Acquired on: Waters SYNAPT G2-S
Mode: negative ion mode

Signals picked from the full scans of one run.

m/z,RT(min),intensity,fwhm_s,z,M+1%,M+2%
227.886,2.87,2.2e2,13,-,-,-
308.891,2.88,3.2e2,91,-,-,-
184.951,2.88,2.5e2,15,-,-,-
528.827,2.88,2.3e2,7,-,-,-
466.857,2.90,4.3e2,7,-,-,-
528.860,2.90,4.0e2,11,-,-,-
390.891,2.90,3.0e2,28,-,-,-
728.848,2.90,2.3e2,20,-,-,-
526.865,2.92,2.9e2,24,-,-,-
602.861,2.93,3.2e2,14,-,-,-
292.987,2.93,2.7e2,41,-,-,-
152.916,2.93,2.6e2,7,-,-,-
497.819,2.93,2.4e2,38,-,-,-
644.849,2.96,2.6e2,25,-,-,-
686.817,2.96,2.2e2,21,-,-,-
536.883,2.96,2.1e2,36,-,-,-
596.844,2.98,3.8e2,9,-,-,-
476.835,2.98,2.6e2,10,-,-,-
376.880,3.00,2.5e2,54,-,-,-
284.267,3.00,2.3e2,17,-,-,-
244.880,3.01,4.4e2,14,-,-,-
460.871,3.01,3.8e2,22,-,-,-
245.879,3.03,3.1e2,26,-,-,-
262.853,3.03,2.1e2,7,-,-,-
222.961,3.05,3.9e2,20,-,-,-
113.989,3.05,3.6e2,27,-,-,-
329.872,3.05,3.3e2,10,-,-,-
132.928,3.05,2.3e2,24,-,-,-
524.886,3.07,7.8e2,24,-,-,-
550.840,3.07,3.5e2,7,-,-,-
234.873,3.07,3.3e2,8,-,-,-
792.853,3.07,2.9e2,24,-,-,-
250.966,3.07,2.8e2,11,-,-,-
246.920,3.07,2.4e2,32,-,-,-
534.874,3.08,4.0e2,18,-,-,-
279.857,3.08,3.8e2,10,-,-,-
271.878,3.08,3.2e2,5,-,-,-
323.854,3.08,3.0e2,7,-,-,-
322.865,3.08,3.0e2,8,-,-,-
394.887,3.08,2.9e2,10,-,-,-
399.834,3.08,2.6e2,10,-,-,-
648.829,3.10,3.5e2,19,-,-,-
241.887,3.10,2.8e2,14,-,-,-
170.944,3.10,2.6e2,56,-,-,-
318.952,3.10,2.4e2,37,-,-,-
239.903,3.12,1.1e3,41,-,-,-
466.856,3.12,5.5e2,12,-,-,-
435.854,3.12,3.9e2,9,-,-,-
156.896,3.12,3.4e2,8,-,-,-
368.891,3.12,3.1e2,23,-,-,-
421.807,3.12,3.0e2,20,-,-,-
237.872,3.12,2.7e2,14,-,-,-
596.841,3.12,2.3e2,11,-,-,-
494.905,3.12,2.1e2,12,-,-,-
379.855,3.12,2.1e2,7,-,-,-
308.918,3.15,3.3e2,6,-,-,-
618.828,3.15,3.1e2,18,-,-,-
374.906,3.16,3.6e2,17,-,-,-
466.889,3.18,4.7e2,8,-,-,-
428.905,3.18,2.7e2,22,-,-,-
520.864,3.18,2.5e2,12,-,-,-
392.849,3.18,2.4e2,14,-,-,-
748.787,3.18,2.2e2,6,-,-,-
754.798,3.20,4.4e2,11,-,-,-
656.890,3.20,3.5e2,4,-,-,-
458.880,3.20,3.2e2,28,-,-,-
291.884,3.20,2.1e2,11,-,-,-
290.887,3.21,3.8e2,24,-,-,-
838.754,3.21,2.5e2,14,-,-,-
822.792,3.21,2.4e2,18,-,-,-
494.911,3.21,2.2e2,16,-,-,-
320.924,3.21,2.1e2,23,-,-,-
322.912,3.23,3.5e2,7,-,-,-
157.013,3.23,3.2e2,26,-,-,-
602.819,3.23,2.8e2,12,-,-,-
754.800,3.23,2.4e2,20,-,-,-
858.803,3.23,2.1e2,24,-,-,-
240.871,3.25,3.5e2,13,-,-,-
372.901,3.25,2.9e2,78,-,-,-
284.267,3.25,2.4e2,12,-,-,-
806.784,3.25,2.1e2,16,-,-,-
284.932,3.27,3.6e2,25,-,-,-
654.834,3.27,3.5e2,12,-,-,-
240.930,3.27,3.4e2,19,-,-,-
182.955,3.27,3.1e2,5,-,-,-
113.989,3.28,3.7e2,45,-,-,-
308.099,3.28,3.6e2,12,-,-,-
589.900,3.28,2.4e2,31,-,-,-
214.914,3.28,2.4e2,25,-,-,-
828.808,3.28,2.2e2,7,-,-,-
168.989,3.30,9.7e2,33,-,-,-
244.880,3.30,5.0e2,16,-,-,-
392.888,3.30,4.0e2,12,-,-,-
322.898,3.30,3.4e2,8,-,-,-
292.889,3.30,2.3e2,27,-,-,-
240.913,3.33,3.8e2,17,-,-,-
308.915,3.33,2.5e2,24,-,-,-
557.789,3.33,2.4e2,47,-,-,-
458.879,3.33,2.1e2,9,-,-,-
239.872,3.33,2.1e2,8,-,-,-
